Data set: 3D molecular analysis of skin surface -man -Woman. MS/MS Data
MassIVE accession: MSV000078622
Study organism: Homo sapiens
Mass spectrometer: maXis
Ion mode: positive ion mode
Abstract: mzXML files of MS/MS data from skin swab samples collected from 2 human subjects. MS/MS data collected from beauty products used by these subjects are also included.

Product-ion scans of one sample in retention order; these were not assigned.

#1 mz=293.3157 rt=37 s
main peaks, above 15% of base peak	157.0830
other peaks, below 15%	101.0217,140.1076,141.1056,143.0146,158.0855,160.1329,163.0258,179.0780,180.0740,247.0487,250.9606,252.9724,267.7353,269.0000,274.0159,274.2234,291.1957

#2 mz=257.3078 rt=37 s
main peaks, above 15% of base peak	97.9504,103.0886,158.0847,181.1650,191.0605,202.1064,211.0393,219.0544,221.2147,238.0599,238.2226,239.1417
other peaks, below 15%	165.8963,173.2096,188.9406,216.1512

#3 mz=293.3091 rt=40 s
main peaks, above 15% of base peak	157.0826
other peaks, below 15%	119.0243,140.1052,142.1204,158.0852,160.1335,161.0529,161.1375,179.0725,235.0463,235.1097,236.0594,245.2102,247.9877,256.9276,273.2210,274.2272,276.8986

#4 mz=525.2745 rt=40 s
main peaks, above 15% of base peak	128.0679,157.0806,426.9996,451.8547,456.2044,468.1464,468.2368,472.2017,473.8721,483.5578,488.8970,495.5668,496.2137,496.5683,497.9392,501.5776,504.2145,509.2261

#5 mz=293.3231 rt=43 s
main peaks, above 15% of base peak	123.1180,157.0847,159.8632,160.1347,161.0604,161.1336,177.0775,236.0594,273.2245,275.2423
other peaks, below 15%	134.9743,137.0370,140.1052,158.0839,161.9909,208.0382,233.0306,236.2000

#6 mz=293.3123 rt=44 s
main peaks, above 15% of base peak	140.1091,157.0828,158.0833,160.1326,161.1348,195.0801,273.2123
other peaks, below 15%	133.0143,161.0580,179.0702,202.0468,219.1833,233.9913,235.0382,252.9754,254.0525,271.9119,291.1955

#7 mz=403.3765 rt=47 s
main peaks, above 15% of base peak	292.2602,298.2433,313.9077,323.9326,329.9297,330.2606,334.2715,335.9306,339.2419,341.9296,344.2647,345.2628,345.9122,351.2816,352.2868,352.9326,362.2881,379.0496

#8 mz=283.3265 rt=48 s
main peaks, above 15% of base peak	130.9752,205.1981,221.1315,223.0351,223.9840,225.0095,229.2132,235.0454,247.2423,248.2382,262.8997,263.8652,265.8533,272.0922

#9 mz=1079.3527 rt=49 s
main peaks, above 15% of base peak	157.0823,157.1228,158.0839
other peaks, below 15%	749.8164,752.5320,778.7362,881.3561,883.4424,885.0162,919.0818,952.0648,953.2807,977.9736,986.9039,997.1434,1012.6715,1018.9811,1056.9268

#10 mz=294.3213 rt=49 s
main peaks, above 15% of base peak	116.1075,152.9608,157.0815,160.1309,189.0388,207.1350,220.8624,222.9638,236.0408,237.0353,239.2275,241.9494,250.9634,263.2386,272.8738,274.2197
other peaks, below 15%	158.9964

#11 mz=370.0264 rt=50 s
main peaks, above 15% of base peak	268.9017,280.2322,281.9134,286.2460,295.2154,305.9149,321.2576,329.9203,329.9456,331.2805,338.3870,339.2502,340.2819,341.9585,346.2794,351.9113,354.9673,358.9367

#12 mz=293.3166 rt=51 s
main peaks, above 15% of base peak	134.0603,157.0844,160.1331,162.0668,185.0037,207.0361,247.8089,249.0633,252.1026,260.7138,270.1855,273.2224,291.1172
other peaks, below 15%	102.0909,140.1098,237.9767,252.0205,291.2296
